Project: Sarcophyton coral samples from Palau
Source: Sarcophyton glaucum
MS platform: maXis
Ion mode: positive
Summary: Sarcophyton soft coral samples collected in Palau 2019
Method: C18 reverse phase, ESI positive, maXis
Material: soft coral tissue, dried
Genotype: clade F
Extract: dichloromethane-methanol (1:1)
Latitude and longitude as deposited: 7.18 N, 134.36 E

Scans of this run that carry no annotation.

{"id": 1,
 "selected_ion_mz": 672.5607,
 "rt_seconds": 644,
 "MZ": [90.009, 108.022, 334.301, 352.313, 353.317, 398.302, 416.314, 417.316, 422.300, 612.532],
 "intensity": [4, 19, 6, 100, 27, 5, 40, 9, 3, 4]}

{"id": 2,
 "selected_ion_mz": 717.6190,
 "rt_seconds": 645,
 "MZ": [90.009, 108.022, 334.303, 349.190, 352.313, 353.316, 354.319, 398.301, 416.313, 417.317, 418.315],
 "intensity": [4, 26, 4, 4, 100, 26, 4, 7, 86, 22, 7]}

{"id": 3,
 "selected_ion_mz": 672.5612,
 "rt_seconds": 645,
 "MZ": [108.022, 334.302, 352.313, 353.316, 358.299, 398.301, 416.314, 417.319, 422.301, 612.531, 669.539, 670.540],
 "intensity": [18, 6, 100, 23, 3, 5, 31, 8, 6, 4, 4, 3]}

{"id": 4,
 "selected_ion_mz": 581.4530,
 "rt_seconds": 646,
 "MZ": [81.040, 107.062, 109.076, 119.061, 121.079, 133.078, 135.094, 145.080, 157.082, 159.100, 161.113, 175.127, 199.132, 225.149, 266.273, 280.254, 284.280, 285.209, 308.283, 309.286, 323.187, 324.191, 325.204, 326.206, 326.301, 327.220, 328.221, 329.200, 343.218, 542.523, 564.533, 565.459, 565.533, 578.593, 579.439, 581.453],
 "intensity": [1, 1, 1, 1, 1, 1, 1, 1, 1, 1, 1, 1, 1, 1, 1, 1, 1, 1, 1, 1, 9, 1, 8, 1, 1, 10, 2, 1, 1, 1, 2, 1, 2, 1, 6, 100]}

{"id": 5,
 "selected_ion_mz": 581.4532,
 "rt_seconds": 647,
 "MZ": [95.058, 109.075, 119.061, 123.092, 133.078, 147.094, 157.081, 159.098, 171.097, 173.111, 211.131, 264.256, 266.272, 280.252, 282.272, 284.283, 300.280, 308.288, 323.189, 324.192, 325.205, 326.208, 327.220, 328.220, 329.202, 329.232, 542.519, 546.524, 547.525, 564.533, 565.540, 566.539, 579.347, 579.439, 579.491, 581.452],
 "intensity": [2, 2, 2, 1, 1, 1, 1, 2, 1, 1, 1, 1, 5, 3, 1, 4, 1, 2, 8, 2, 9, 3, 18, 2, 1, 2, 1, 5, 2, 9, 3, 1, 1, 8, 1, 100]}

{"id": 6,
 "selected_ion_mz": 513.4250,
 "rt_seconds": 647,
 "MZ": [137.074, 147.095, 177.067, 211.082, 256.249, 257.171, 257.254, 283.253, 284.255, 361.121, 511.286, 511.412, 513.424],
 "intensity": [1, 1, 1, 1, 5, 1, 2, 4, 1, 1, 1, 1, 100]}

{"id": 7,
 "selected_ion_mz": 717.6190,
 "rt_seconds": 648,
 "MZ": [90.011, 108.022, 149.110, 161.113, 184.056, 334.301, 349.190, 350.192, 352.313, 353.316, 354.327, 369.342, 398.302, 416.313, 417.318, 418.318, 428.370, 714.543, 715.515, 715.578],
 "intensity": [4, 22, 3, 4, 3, 5, 40, 6, 100, 24, 3, 5, 9, 88, 21, 5, 4, 8, 5, 7]}

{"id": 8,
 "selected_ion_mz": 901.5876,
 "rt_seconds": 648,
 "MZ": [531.237, 532.239, 559.232, 560.234, 563.264, 564.268, 590.252, 591.259, 592.262, 593.264, 622.277, 623.286, 624.289, 625.274, 869.561, 870.564, 871.566, 901.587],
 "intensity": [11, 4, 9, 4, 12, 4, 4, 100, 43, 8, 8, 31, 11, 5, 16, 11, 3, 31]}

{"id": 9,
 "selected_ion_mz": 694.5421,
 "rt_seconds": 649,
 "MZ": [152.047, 374.296, 375.299, 376.309, 438.296, 439.299, 440.297, 473.430, 630.543, 631.546, 632.549, 691.528, 692.533, 694.542],
 "intensity": [2, 14, 4, 1, 40, 11, 3, 1, 24, 12, 2, 2, 1, 100]}

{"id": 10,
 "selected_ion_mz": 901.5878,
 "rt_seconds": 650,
 "MZ": [531.236, 532.242, 559.232, 563.264, 564.266, 590.256, 591.259, 592.265, 593.266, 622.279, 623.287, 624.290, 625.265, 626.275, 869.563, 870.563, 901.584],
 "intensity": [13, 4, 9, 12, 6, 4, 100, 37, 8, 9, 31, 9, 9, 3, 13, 12, 28]}

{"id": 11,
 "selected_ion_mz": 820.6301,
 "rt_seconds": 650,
 "MZ": [184.054, 759.532, 817.594, 817.676, 818.633, 820.631],
 "intensity": [1, 1, 1, 1, 1, 100]}

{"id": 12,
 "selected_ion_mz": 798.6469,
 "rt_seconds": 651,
 "MZ": [93.042, 132.079, 184.055, 185.059, 247.230, 259.228, 260.229, 264.256, 276.257, 277.260, 294.269, 342.328, 343.334, 380.352, 420.374, 438.387, 439.397, 588.569, 600.573, 601.572, 602.581, 603.593, 618.582, 619.582, 620.582, 780.640, 781.650, 795.640, 796.517, 796.634],
 "intensity": [3, 3, 100, 8, 5, 13, 4, 5, 74, 21, 17, 15, 4, 4, 3, 12, 3, 4, 25, 16, 10, 5, 21, 7, 3, 7, 4, 6, 6, 12]}

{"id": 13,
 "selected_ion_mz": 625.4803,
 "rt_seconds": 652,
 "MZ": [84.999, 279.217, 309.209, 310.212, 311.214, 369.231, 540.006, 565.458, 566.460, 567.464, 622.027, 623.033, 623.461, 623.506, 625.484],
 "intensity": [6, 7, 100, 26, 4, 10, 8, 39, 14, 4, 48, 15, 5, 4, 10]}

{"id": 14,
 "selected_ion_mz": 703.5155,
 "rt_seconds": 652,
 "MZ": [101.045, 161.113, 286.130, 304.146, 322.157, 350.150, 351.156, 402.301, 434.288, 444.300, 462.281, 479.260, 480.261, 591.387, 592.391, 593.391, 636.532, 700.545, 701.563, 703.514],
 "intensity": [1, 1, 2, 2, 1, 1, 1, 1, 1, 1, 1, 4, 1, 14, 5, 2, 1, 2, 4, 100]}

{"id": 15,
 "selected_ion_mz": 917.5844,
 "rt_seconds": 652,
 "MZ": [551.264, 552.268, 553.272, 579.259, 607.253, 638.273, 639.281, 640.285, 641.284, 830.575, 831.578, 885.553, 917.582],
 "intensity": [100, 58, 16, 5, 7, 5, 48, 20, 5, 11, 6, 4, 58]}

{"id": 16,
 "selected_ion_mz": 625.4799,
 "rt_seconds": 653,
 "MZ": [279.218, 309.209, 310.212, 369.233, 565.457, 566.461, 622.029, 623.030, 625.477],
 "intensity": [5, 100, 22, 10, 19, 8, 15, 4, 4]}

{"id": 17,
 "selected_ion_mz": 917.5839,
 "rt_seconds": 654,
 "MZ": [551.264, 552.270, 553.272, 554.270, 579.260, 607.255, 608.256, 638.277, 639.282, 640.284, 641.281, 830.574, 831.575, 832.584, 885.555, 886.561, 915.676, 917.586],
 "intensity": [100, 59, 15, 4, 4, 8, 4, 4, 44, 18, 6, 10, 7, 3, 5, 4, 3, 54]}

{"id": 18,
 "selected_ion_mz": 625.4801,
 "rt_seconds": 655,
 "MZ": [279.218, 309.208, 310.212, 311.214, 369.231, 565.458, 566.460, 622.028, 623.032, 625.480],
 "intensity": [7, 100, 23, 3, 10, 19, 8, 13, 4, 4]}

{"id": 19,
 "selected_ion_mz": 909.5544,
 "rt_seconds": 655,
 "MZ": [537.224, 538.225, 555.233, 556.239, 581.215, 582.218, 587.260, 588.264, 613.243, 614.244, 628.241, 631.253, 632.257, 633.258, 909.554],
 "intensity": [24, 8, 20, 9, 15, 6, 12, 5, 17, 9, 5, 100, 40, 7, 88]}

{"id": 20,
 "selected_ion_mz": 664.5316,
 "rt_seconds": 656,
 "MZ": [123.041, 136.051, 206.136, 344.283, 345.287, 346.299, 408.285, 409.288, 410.286, 600.532, 601.535, 602.541, 662.518, 664.532],
 "intensity": [1, 3, 1, 13, 4, 2, 31, 9, 2, 33, 14, 2, 1, 100]}

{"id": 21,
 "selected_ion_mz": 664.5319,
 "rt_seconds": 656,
 "MZ": [136.051, 206.136, 344.284, 345.286, 346.297, 408.286, 409.290, 410.284, 422.301, 600.532, 601.534, 602.539, 664.532],
 "intensity": [3, 2, 18, 5, 2, 42, 12, 3, 1, 36, 16, 4, 100]}

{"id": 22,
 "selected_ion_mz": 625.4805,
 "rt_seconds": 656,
 "MZ": [85.000, 279.217, 308.285, 309.209, 310.214, 311.213, 369.232, 393.963, 455.982, 477.981, 540.003, 541.009, 558.013, 565.457, 566.463, 567.466, 622.029, 623.029, 623.463, 623.504, 625.479],
 "intensity": [5, 6, 12, 76, 19, 6, 11, 5, 3, 7, 11, 3, 4, 34, 15, 4, 100, 27, 5, 5, 13]}

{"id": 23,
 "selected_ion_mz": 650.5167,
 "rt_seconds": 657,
 "MZ": [330.268, 331.267, 332.284, 348.280, 394.269, 395.274, 396.272, 404.305, 586.516, 587.518, 588.522, 647.554, 648.566, 650.516],
 "intensity": [11, 2, 4, 2, 25, 7, 2, 1, 37, 15, 4, 1, 1, 100]}

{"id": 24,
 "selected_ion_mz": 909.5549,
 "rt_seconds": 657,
 "MZ": [511.244, 537.223, 538.229, 555.236, 556.236, 569.248, 581.212, 582.219, 587.262, 588.262, 613.242, 614.248, 628.244, 630.239, 631.253, 632.255, 633.259, 909.555],
 "intensity": [4, 27, 10, 26, 9, 4, 16, 8, 15, 4, 19, 10, 4, 3, 100, 44, 9, 92]}

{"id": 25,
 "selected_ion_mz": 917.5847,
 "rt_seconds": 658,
 "MZ": [480.248, 503.242, 504.244, 520.245, 521.253, 522.258, 547.234, 551.264, 552.271, 553.273, 565.245, 566.247, 579.260, 580.265, 581.268, 606.249, 607.255, 608.258, 609.260, 638.274, 639.282, 640.285, 641.288, 799.556, 800.563, 858.570, 859.576, 885.557, 886.560, 887.564, 917.584],
 "intensity": [2, 9, 3, 2, 6, 3, 2, 3, 13, 5, 13, 5, 40, 19, 4, 8, 30, 11, 2, 4, 70, 29, 5, 8, 5, 3, 3, 43, 28, 9, 100]}

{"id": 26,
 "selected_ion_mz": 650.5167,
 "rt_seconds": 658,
 "MZ": [85.001, 121.077, 123.092, 207.159, 330.267, 331.269, 332.284, 333.288, 348.281, 379.249, 394.269, 395.273, 396.271, 428.372, 586.518, 587.521, 588.529, 589.445, 647.432, 647.535, 648.512, 650.516],
 "intensity": [1, 1, 2, 1, 9, 3, 4, 1, 2, 1, 23, 6, 2, 1, 38, 15, 2, 1, 2, 1, 2, 100]}

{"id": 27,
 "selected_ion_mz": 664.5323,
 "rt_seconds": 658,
 "MZ": [85.001, 136.051, 144.081, 206.130, 209.062, 279.109, 280.111, 311.294, 323.193, 344.284, 345.287, 358.306, 369.351, 383.132, 406.276, 408.285, 409.289, 410.275, 411.287, 422.300, 423.303, 424.299, 425.324, 439.198, 495.256, 496.261, 547.447, 551.328, 600.532, 601.536, 602.532, 607.402, 661.482, 661.550, 662.482, 664.533],
 "intensity": [2, 3, 2, 2, 1, 17, 3, 1, 1, 8, 4, 3, 2, 2, 1, 28, 6, 2, 1, 9, 3, 1, 1, 2, 2, 1, 1, 4, 26, 12, 3, 1, 13, 2, 8, 100]}

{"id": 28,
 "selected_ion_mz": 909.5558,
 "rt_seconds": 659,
 "MZ": [511.249, 537.227, 538.230, 555.236, 556.240, 581.218, 582.220, 587.261, 588.265, 599.237, 613.247, 614.249, 628.237, 629.228, 630.226, 631.253, 632.255, 633.261, 907.645, 909.555],
 "intensity": [4, 30, 10, 25, 10, 13, 5, 14, 6, 3, 16, 6, 7, 16, 8, 100, 37, 10, 4, 74]}

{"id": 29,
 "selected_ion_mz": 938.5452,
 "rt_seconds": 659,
 "MZ": [525.214, 555.186, 556.189, 557.188, 601.229, 602.232, 603.231, 604.231, 628.218, 629.224, 630.224, 660.243, 661.247, 662.245, 879.531, 880.535, 881.535, 938.544],
 "intensity": [3, 13, 7, 3, 100, 48, 24, 7, 9, 14, 6, 15, 10, 4, 11, 9, 4, 9]}

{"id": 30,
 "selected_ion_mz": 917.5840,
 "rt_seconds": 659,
 "MZ": [480.248, 503.242, 504.246, 521.254, 522.256, 547.233, 552.272, 553.277, 565.245, 566.248, 579.260, 580.264, 581.267, 606.247, 607.255, 608.258, 609.263, 638.275, 639.283, 640.285, 641.288, 799.556, 800.558, 858.570, 859.573, 885.558, 886.562, 887.565, 917.584],
 "intensity": [3, 10, 3, 8, 3, 3, 15, 5, 16, 5, 44, 22, 6, 9, 31, 11, 2, 4, 76, 33, 7, 9, 6, 5, 3, 42, 27, 8, 100]}

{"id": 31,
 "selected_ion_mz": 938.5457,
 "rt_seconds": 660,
 "MZ": [525.211, 555.188, 556.189, 601.230, 602.232, 603.231, 604.234, 628.216, 629.224, 630.226, 660.245, 661.246, 662.246, 879.532, 880.534, 881.532, 938.544],
 "intensity": [4, 12, 6, 100, 52, 23, 7, 7, 15, 6, 16, 10, 5, 9, 8, 4, 8]}

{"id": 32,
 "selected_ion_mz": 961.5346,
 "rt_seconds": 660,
 "MZ": [579.222, 580.224, 581.228, 623.213, 624.215, 625.211, 626.213, 651.206, 652.211, 653.211, 654.208, 682.225, 683.230, 684.229, 685.232, 961.534],
 "intensity": [45, 21, 11, 100, 49, 20, 7, 60, 28, 17, 4, 80, 43, 22, 7, 11]}

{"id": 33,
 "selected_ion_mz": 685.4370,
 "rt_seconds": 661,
 "MZ": [685.437],
 "intensity": [100]}

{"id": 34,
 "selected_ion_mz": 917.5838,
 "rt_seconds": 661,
 "MZ": [480.248, 503.241, 521.251, 522.257, 551.263, 552.272, 553.277, 565.243, 566.246, 579.260, 580.264, 581.272, 593.239, 606.248, 607.254, 608.260, 638.274, 639.282, 640.284, 641.285, 643.278, 799.555, 800.553, 858.570, 885.557, 886.561, 887.564, 917.584],
 "intensity": [3, 7, 7, 3, 4, 14, 4, 15, 6, 45, 22, 5, 4, 6, 25, 6, 4, 85, 33, 6, 6, 10, 6, 3, 31, 20, 6, 100]}

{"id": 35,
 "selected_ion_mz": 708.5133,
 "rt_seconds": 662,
 "MZ": [439.200, 440.200, 495.263, 496.267, 497.270, 551.327, 552.330, 553.334, 607.390, 608.394, 609.399, 663.454, 664.457, 665.460],
 "intensity": [14, 4, 88, 27, 5, 100, 39, 8, 98, 45, 7, 75, 34, 10]}

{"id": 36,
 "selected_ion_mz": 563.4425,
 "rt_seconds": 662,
 "MZ": [79.024, 95.022, 105.043, 107.061, 119.062, 121.078, 131.060, 133.079, 135.094, 143.066, 145.079, 147.095, 155.066, 159.095, 160.100, 161.115, 169.080, 171.099, 173.114, 175.128, 185.117, 197.114, 199.133, 211.132, 212.135, 225.148, 267.195, 285.208, 307.195, 308.198, 309.205, 560.521, 561.412, 561.455, 561.535, 563.441],
 "intensity": [1, 2, 3, 3, 3, 2, 2, 5, 2, 1, 5, 3, 1, 4, 1, 2, 2, 2, 4, 2, 3, 2, 2, 2, 1, 2, 1, 1, 14, 2, 2, 2, 1, 2, 1, 100]}

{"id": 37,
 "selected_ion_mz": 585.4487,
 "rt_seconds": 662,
 "MZ": [107.059, 119.057, 121.073, 123.091, 131.063, 133.079, 143.063, 145.079, 147.096, 148.098, 159.096, 161.115, 169.082, 170.086, 171.097, 183.097, 185.119, 186.120, 197.114, 199.132, 211.132, 225.150, 267.201, 268.201, 285.207, 325.208, 326.237, 327.223, 329.199, 329.235, 330.238, 331.181, 582.485, 583.288, 583.476, 585.448],
 "intensity": [6, 2, 3, 2, 2, 4, 4, 7, 3, 2, 11, 3, 3, 2, 4, 2, 5, 2, 5, 5, 8, 3, 7, 5, 2, 2, 7, 9, 8, 17, 3, 2, 22, 2, 40, 100]}

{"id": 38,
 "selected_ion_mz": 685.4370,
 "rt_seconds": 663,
 "MZ": [685.437],
 "intensity": [100]}

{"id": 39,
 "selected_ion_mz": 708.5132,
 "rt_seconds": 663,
 "MZ": [439.197, 440.201, 495.262, 496.267, 497.266, 551.326, 552.330, 553.332, 607.391, 608.394, 609.396, 663.453, 664.457, 665.462, 708.515],
 "intensity": [16, 4, 93, 31, 4, 100, 43, 8, 96, 43, 8, 71, 36, 8, 4]}

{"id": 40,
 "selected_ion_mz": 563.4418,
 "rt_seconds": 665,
 "MZ": [81.040, 105.044, 107.058, 109.079, 119.063, 121.077, 131.063, 133.078, 135.094, 145.083, 147.096, 149.111, 155.064, 157.082, 159.097, 169.081, 173.113, 182.091, 185.113, 197.117, 199.131, 225.151, 227.164, 267.261, 282.265, 303.219, 305.194, 307.193, 308.196, 309.210, 560.518, 561.321, 561.370, 561.449, 561.528, 563.442],
 "intensity": [2, 2, 2, 2, 2, 4, 2, 2, 2, 3, 3, 1, 2, 1, 7, 3, 3, 1, 4, 2, 2, 1, 1, 1, 2, 1, 4, 13, 2, 4, 12, 2, 2, 7, 4, 100]}
